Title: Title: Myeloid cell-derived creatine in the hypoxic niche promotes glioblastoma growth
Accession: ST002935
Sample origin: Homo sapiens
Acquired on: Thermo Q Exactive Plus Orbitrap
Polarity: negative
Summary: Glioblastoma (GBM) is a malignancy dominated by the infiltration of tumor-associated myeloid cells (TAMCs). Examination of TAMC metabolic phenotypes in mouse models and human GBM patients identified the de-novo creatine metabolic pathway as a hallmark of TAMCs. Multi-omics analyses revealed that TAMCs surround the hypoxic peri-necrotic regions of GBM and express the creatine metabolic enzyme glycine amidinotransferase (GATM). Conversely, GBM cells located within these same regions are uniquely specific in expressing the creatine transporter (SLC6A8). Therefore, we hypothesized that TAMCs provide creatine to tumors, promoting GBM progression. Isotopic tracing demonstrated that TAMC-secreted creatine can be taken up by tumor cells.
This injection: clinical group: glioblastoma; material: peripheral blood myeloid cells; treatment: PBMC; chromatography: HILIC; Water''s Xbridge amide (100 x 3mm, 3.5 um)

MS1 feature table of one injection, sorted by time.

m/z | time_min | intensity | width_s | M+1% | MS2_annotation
128.0353 | 11.41 | 8.2e5 | 14 | - |
346.0562 | 11.44 | 3.4e5 | 12 | 14 | C10H13N5O7P-
99.0062 | 11.47 | 9.8e5 | 26 | - |
88.0406 | 11.54 | 1.9e6 | 64 | - |
116.0717 | 11.54 | 1.2e6 | 24 | - | C5H10NO2-
120.0384 | 11.54 | 1.2e6 | 12 | - |
111.0200 | 11.57 | 4.2e5 | 254 | - |
130.0874 | 11.68 | 1.5e6 | 32 | - | C6H12NO2-
606.0751 | 11.68 | 3.6e5 | 10 | 18 |
128.0354 | 11.71 | 9.0e5 | 74 | - |
119.0350 | 11.74 | 2.8e7 | 177 | 4 |
217.0031 | 11.74 | 5.2e5 | 72 | - |
61.9882 | 11.78 | 5.9e5 | 42 | - |
352.9973 | 11.84 | 1.1e6 | 44 | 13 |
356.9928 | 11.84 | 4.4e5 | 44 | - |
96.9696 | 11.88 | 1.7e6 | 28 | - |
98.9667 | 11.88 | 5.3e5 | 56 | - |
208.9347 | 11.88 | 3.3e5 | 46 | - |
60.0171 | 11.91 | 3.2e6 | 10 | - |
61.9883 | 11.98 | 6.5e5 | 12 | - |
165.0194 | 12.01 | 1.7e6 | 40 | 8 | C8H5O4-
133.0143 | 12.01 | 8.0e5 | 10 | - | C4H5O5-
96.9694 | 12.04 | 2.3e7 | 6 | - |
78.9591 | 12.04 | 7.7e5 | 8 | - |
194.9374 | 12.08 | 3.1e6 | 10 | - |
114.0560 | 12.08 | 1.0e6 | 44 | - | C5H8NO2-
89.0247 | 12.11 | 4.4e6 | 64 | - |
60.0171 | 12.11 | 3.8e6 | 10 | - |
88.0406 | 12.11 | 1.8e6 | 8 | - |
96.9659 | 12.11 | 5.2e5 | 14 | - |
178.9728 | 12.14 | 2.3e6 | 48 | 2 |
61.0180 | 12.14 | 2.2e6 | 14 | - |
174.9471 | 12.14 | 1.6e6 | 26 | - |
96.9694 | 12.18 | 8.1e7 | 18 | 0 |
194.9466 | 12.18 | 4.3e7 | 14 | 0 |
292.9235 | 12.18 | 1.4e7 | 14 | 0 |
176.9361 | 12.18 | 8.7e6 | 14 | - |
78.9593 | 12.18 | 3.1e6 | 8 | - |
216.9285 | 12.18 | 1.8e6 | 18 | - |
254.9134 | 12.18 | 1.8e6 | 12 | - |
